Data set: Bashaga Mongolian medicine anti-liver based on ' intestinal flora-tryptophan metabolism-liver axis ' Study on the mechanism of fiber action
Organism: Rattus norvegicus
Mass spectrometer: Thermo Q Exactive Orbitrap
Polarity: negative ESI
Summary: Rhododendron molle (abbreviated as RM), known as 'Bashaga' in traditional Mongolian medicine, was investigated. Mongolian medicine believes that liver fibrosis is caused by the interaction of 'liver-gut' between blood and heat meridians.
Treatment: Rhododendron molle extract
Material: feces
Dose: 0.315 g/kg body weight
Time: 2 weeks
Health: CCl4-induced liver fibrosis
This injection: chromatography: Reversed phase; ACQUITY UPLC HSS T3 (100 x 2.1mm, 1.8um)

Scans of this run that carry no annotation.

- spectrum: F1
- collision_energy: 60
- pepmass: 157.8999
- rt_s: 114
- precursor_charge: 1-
m/e	Relative intensity
57.9742	1.00
59.9698	0.04
104.8675	0.03
//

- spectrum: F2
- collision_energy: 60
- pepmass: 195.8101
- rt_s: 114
m/e	Relative intensity
61.9869	0.19
103.9187	1.00
//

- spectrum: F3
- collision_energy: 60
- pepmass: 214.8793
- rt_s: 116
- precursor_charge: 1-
m/e	Relative intensity
61.9869	0.85
99.9242	0.03
103.9188	0.10
122.8928	1.00
144.0076	0.06
//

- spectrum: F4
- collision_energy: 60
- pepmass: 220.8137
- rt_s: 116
m/e	Relative intensity
57.9743	1.00
61.9871	0.05
80.9635	0.13
108.9379	0.07
//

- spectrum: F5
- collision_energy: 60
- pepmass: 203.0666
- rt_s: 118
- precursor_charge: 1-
m/e	Relative intensity
57.9742	1.00
99.9240	0.56
142.1315	0.31
157.1216	0.36
//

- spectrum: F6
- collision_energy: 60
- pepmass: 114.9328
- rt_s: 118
m/e	Relative intensity
51.3473	0.04
92.3434	0.09
97.9298	1.00
99.9242	0.85
114.9326	0.33
//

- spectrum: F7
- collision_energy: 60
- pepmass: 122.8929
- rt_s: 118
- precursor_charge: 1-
m/e	Relative intensity
57.8996	0.22
61.0792	0.19
63.0408	0.17
67.9436	0.21
69.0349	0.18
71.8955	0.20
75.0130	0.18
80.0542	0.19
87.9239	1.00
88.9253	0.18
91.0395	0.19
103.0493	0.18
115.9059	0.19
116.0920	0.17
//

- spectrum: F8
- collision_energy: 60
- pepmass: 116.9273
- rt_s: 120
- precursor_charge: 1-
m/e	Relative intensity
99.9243	1.00
100.9245	0.09
116.9271	0.17
//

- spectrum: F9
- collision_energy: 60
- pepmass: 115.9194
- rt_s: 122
m/e	Relative intensity
99.9243	1.00
//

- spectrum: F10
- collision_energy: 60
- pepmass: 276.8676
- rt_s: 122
m/e	Relative intensity
52.9452	0.52
92.3396	0.85
92.3447	1.00
115.0798	0.81
115.0884	0.62
119.7943	0.64
124.3594	0.60
165.2234	0.59
171.4316	0.65
//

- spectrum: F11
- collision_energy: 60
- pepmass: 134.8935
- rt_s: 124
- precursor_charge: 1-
m/e	Relative intensity
89.5877	1.00
//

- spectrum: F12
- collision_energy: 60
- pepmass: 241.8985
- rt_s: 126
m/e	Relative intensity
61.9869	0.20
103.9188	1.00
//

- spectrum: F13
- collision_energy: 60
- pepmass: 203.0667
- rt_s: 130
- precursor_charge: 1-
m/e	Relative intensity
79.9560	1.00
83.9504	0.55
99.9238	0.57
120.9127	0.56
167.8043	0.58
//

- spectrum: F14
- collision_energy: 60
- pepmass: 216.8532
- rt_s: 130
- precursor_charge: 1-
m/e	Relative intensity
51.9663	0.02
61.9869	1.00
99.9243	0.53
116.9269	0.06
122.8931	0.04
124.8899	0.99
173.2173	0.03
178.7865	0.03
//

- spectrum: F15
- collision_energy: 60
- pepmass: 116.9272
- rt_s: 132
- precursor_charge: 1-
m/e	Relative intensity
99.9243	1.00
100.9245	0.10
116.9272	0.16
//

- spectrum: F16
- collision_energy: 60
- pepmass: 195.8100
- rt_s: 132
m/e	Relative intensity
61.9869	0.22
103.9188	1.00
//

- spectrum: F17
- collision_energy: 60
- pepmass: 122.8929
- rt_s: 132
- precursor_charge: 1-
m/e	Relative intensity
51.0295	0.32
52.7302	0.37
56.9169	0.35
71.7242	0.40
82.3572	0.40
87.9239	1.00
107.2514	0.44
111.2604	0.39
//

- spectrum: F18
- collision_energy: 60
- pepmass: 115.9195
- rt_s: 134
m/e	Relative intensity
99.9244	1.00
//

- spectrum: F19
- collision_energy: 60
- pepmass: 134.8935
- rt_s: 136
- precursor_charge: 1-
m/e	Relative intensity
69.7000	0.87
71.5930	0.82
81.9192	1.00
120.5624	0.86
//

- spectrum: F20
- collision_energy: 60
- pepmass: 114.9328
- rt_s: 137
m/e	Relative intensity
74.0231	0.10
97.9297	1.00
99.9243	0.91
114.9321	0.10
//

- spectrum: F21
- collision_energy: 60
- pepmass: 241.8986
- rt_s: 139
m/e	Relative intensity
61.9869	0.19
103.9188	1.00
//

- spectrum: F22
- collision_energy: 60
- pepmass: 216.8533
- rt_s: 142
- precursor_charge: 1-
m/e	Relative intensity
53.8976	0.03
58.0392	0.02
61.9869	0.90
99.9243	0.51
100.9240	0.03
116.9273	0.16
124.8899	1.00
//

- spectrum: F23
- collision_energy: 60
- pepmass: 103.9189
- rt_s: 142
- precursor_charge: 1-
m/e	Relative intensity
59.6182	0.04
68.2882	0.05
79.8908	0.04
86.5051	0.05
87.9239	0.85
92.3414	0.08
103.9188	1.00
//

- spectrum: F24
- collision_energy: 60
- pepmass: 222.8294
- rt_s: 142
m/e	Relative intensity
61.9869	1.00
85.9284	0.15
102.9315	0.89
209.7969	0.11
//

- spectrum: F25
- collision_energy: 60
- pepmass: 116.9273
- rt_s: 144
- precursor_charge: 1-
m/e	Relative intensity
99.9244	1.00
100.9244	0.09
116.9271	0.14
//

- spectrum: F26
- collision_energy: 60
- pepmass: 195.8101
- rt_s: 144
m/e	Relative intensity
61.9869	0.21
103.9188	1.00
//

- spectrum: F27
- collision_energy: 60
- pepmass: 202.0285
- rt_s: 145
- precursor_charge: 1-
m/e	Relative intensity
73.1575	0.05
78.2532	0.04
79.9190	0.04
79.9559	1.00
80.9637	0.11
92.3412	0.07
142.4125	0.05
145.6331	0.05
//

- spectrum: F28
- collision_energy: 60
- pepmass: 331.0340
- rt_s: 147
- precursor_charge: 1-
m/e	Relative intensity
56.9696	0.05
79.9556	0.21
80.0532	0.05
96.9587	1.00
276.0386	0.05
//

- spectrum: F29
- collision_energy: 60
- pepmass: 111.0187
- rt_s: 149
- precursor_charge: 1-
m/e	Relative intensity
53.3187	0.42
70.3590	0.49
70.4364	0.51
80.0479	0.44
84.4465	0.50
92.3452	0.47
111.0186	1.00
//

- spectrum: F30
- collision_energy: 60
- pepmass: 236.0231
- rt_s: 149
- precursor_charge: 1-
m/e	Relative intensity
59.0653	0.08
61.9871	0.09
79.9557	0.47
80.9636	1.00
87.9236	0.20
109.1308	0.10
//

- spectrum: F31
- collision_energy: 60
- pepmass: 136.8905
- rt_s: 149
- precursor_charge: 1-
m/e	Relative intensity
50.6386	0.38
51.1944	0.33
52.0096	0.33
52.6117	0.34
59.5561	0.41
67.2888	0.37
92.9188	0.54
93.0331	1.00
//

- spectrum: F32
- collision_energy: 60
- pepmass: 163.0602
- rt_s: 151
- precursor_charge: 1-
m/e	Relative intensity
61.9869	1.00
80.9636	0.06
87.9236	0.14
89.9240	0.04
103.9190	0.06
123.9456	0.04
//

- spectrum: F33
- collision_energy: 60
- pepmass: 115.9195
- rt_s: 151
m/e	Relative intensity
97.9298	0.02
99.9243	1.00
//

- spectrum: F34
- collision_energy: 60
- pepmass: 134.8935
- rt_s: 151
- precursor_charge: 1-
m/e	Relative intensity
92.0240	0.18
107.0350	1.00
//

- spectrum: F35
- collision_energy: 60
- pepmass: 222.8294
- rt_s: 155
m/e	Relative intensity
53.0307	0.17
61.9868	1.00
102.9312	0.22
103.9187	0.21
136.0046	0.18
141.8668	0.40
//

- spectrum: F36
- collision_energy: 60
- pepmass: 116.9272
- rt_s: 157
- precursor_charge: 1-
m/e	Relative intensity
99.9243	1.00
100.9244	0.10
116.9272	0.16
//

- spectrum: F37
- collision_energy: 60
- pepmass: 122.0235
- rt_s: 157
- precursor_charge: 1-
m/e	Relative intensity
51.6298	0.82
64.7272	0.84
67.7396	1.00
71.7703	0.91
97.6191	0.96
//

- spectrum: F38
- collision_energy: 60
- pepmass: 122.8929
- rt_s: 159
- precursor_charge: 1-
m/e	Relative intensity
51.1772	0.71
62.4882	0.70
63.6372	0.63
87.9240	1.00
96.8008	0.69
105.2961	0.78
115.4190	0.69
//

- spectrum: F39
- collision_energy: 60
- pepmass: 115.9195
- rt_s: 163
m/e	Relative intensity
99.9243	1.00
//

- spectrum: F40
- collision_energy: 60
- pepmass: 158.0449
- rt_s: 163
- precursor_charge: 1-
m/e	Relative intensity
74.0232	0.05
81.0205	0.08
82.0284	0.78
96.0441	1.00
104.8844	0.05
128.0338	0.26
//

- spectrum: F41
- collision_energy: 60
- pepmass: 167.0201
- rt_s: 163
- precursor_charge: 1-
m/e	Relative intensity
61.9869	0.12
69.0080	0.79
79.9559	1.00
80.9636	0.14
96.0190	0.19
124.0141	0.37
//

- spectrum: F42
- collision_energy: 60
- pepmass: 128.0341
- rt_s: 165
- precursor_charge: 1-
m/e	Relative intensity
58.0681	0.53
74.8254	0.47
82.6541	0.57
86.3878	0.51
92.3433	1.00
//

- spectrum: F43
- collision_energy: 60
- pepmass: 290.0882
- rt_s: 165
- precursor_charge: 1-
m/e	Relative intensity
61.9869	0.10
79.9558	0.64
80.9637	1.00
89.1168	0.09
95.0217	0.10
128.0341	0.18
131.8672	0.09
//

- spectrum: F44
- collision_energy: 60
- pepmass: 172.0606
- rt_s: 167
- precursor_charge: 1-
m/e	Relative intensity
57.0330	0.45
66.0846	0.08
84.0438	0.82
99.9243	1.00
129.1442	0.09
//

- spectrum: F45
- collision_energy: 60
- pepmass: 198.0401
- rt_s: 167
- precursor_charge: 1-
m/e	Relative intensity
61.9868	0.18
65.0018	1.00
74.0380	0.12
75.0502	0.13
79.9557	0.60
94.0286	0.25
114.9503	0.18
135.9700	0.12
183.2154	0.14
183.2332	0.15
//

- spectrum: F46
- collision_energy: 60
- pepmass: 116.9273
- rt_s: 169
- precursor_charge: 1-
m/e	Relative intensity
73.0280	0.06
99.9243	1.00
100.9245	0.11
116.9272	0.15
//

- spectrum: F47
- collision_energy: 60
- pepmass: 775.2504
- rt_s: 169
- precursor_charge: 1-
m/e	Relative intensity
57.0330	0.25
59.0123	0.15
71.0122	0.51
84.0204	0.13
85.0279	0.71
87.0072	0.29
89.0228	1.00
267.7817	0.12
508.5565	0.13
//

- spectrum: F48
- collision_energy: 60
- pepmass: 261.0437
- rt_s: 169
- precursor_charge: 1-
m/e	Relative intensity
79.9559	1.00
80.9636	0.10
84.3402	0.02
92.3437	0.04
97.3395	0.02
105.6929	0.02
121.3278	0.02
139.7907	0.02
172.7136	0.02
//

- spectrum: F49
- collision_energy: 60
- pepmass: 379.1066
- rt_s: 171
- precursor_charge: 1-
m/e	Relative intensity
61.9868	0.16
69.0861	0.07
76.9691	0.07
79.9559	1.00
80.9635	0.15
86.9154	0.06
88.0940	0.06
94.0284	0.07
162.9684	0.06
//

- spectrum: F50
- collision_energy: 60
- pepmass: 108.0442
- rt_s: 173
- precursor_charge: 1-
m/e	Relative intensity
62.0518	0.73
68.9238	1.00
93.9998	0.76
//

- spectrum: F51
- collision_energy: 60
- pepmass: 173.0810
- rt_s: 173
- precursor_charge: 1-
m/e	Relative intensity
54.8966	0.40
57.0330	0.82
58.0283	0.44
68.0193	0.42
69.8982	0.51
84.8759	0.45
99.9244	1.00
//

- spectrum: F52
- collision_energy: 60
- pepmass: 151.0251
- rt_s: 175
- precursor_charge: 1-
m/e	Relative intensity
59.0017	0.10
65.9969	0.16
70.0702	0.09
77.0806	0.10
108.0191	1.00
151.0250	0.13
//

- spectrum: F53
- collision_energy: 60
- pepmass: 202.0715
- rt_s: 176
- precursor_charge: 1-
m/e	Relative intensity
70.0428	0.67
72.0440	0.85
97.8773	0.68
102.0546	1.00
174.8445	0.64
//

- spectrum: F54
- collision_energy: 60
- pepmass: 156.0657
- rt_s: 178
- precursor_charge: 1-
m/e	Relative intensity
51.0237	0.70
57.9364	0.91
61.9867	1.00
65.8849	0.90
73.9909	0.88
//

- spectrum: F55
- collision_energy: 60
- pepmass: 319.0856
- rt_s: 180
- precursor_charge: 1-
m/e	Relative intensity
61.9868	0.05
75.9346	0.03
79.9559	0.45
80.9636	1.00
83.9504	0.03
99.9242	0.14
116.9273	0.03
158.1951	0.04
//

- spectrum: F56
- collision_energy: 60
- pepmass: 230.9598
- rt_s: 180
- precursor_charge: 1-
m/e	Relative intensity
55.9929	0.04
59.0122	0.05
79.9558	0.50
80.9637	0.29
82.0283	0.08
85.0279	1.00
87.9234	0.16
94.0288	0.05
99.9245	0.07
103.9187	0.18
108.0441	0.04
125.8456	0.04
140.9632	0.16
//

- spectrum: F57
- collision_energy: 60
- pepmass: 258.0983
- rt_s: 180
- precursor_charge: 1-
m/e	Relative intensity
59.0121	0.47
79.9558	0.95
80.9637	0.45
84.0437	1.00
160.0159	0.47
//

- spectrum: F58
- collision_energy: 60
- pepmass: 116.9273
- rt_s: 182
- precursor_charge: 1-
m/e	Relative intensity
99.9243	1.00
100.9245	0.08
116.9272	0.16
//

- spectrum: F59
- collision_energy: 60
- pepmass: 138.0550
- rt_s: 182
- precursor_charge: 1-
m/e	Relative intensity
51.6231	0.15
52.1023	0.16
54.0861	0.15
64.3310	0.16
72.3657	0.16
87.4356	0.19
92.3429	0.30
93.9025	0.18
94.0282	1.00
//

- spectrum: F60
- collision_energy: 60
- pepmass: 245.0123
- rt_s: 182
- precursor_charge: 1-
m/e	Relative intensity
61.9867	0.03
79.9558	1.00
80.9639	0.03
91.0176	0.02
//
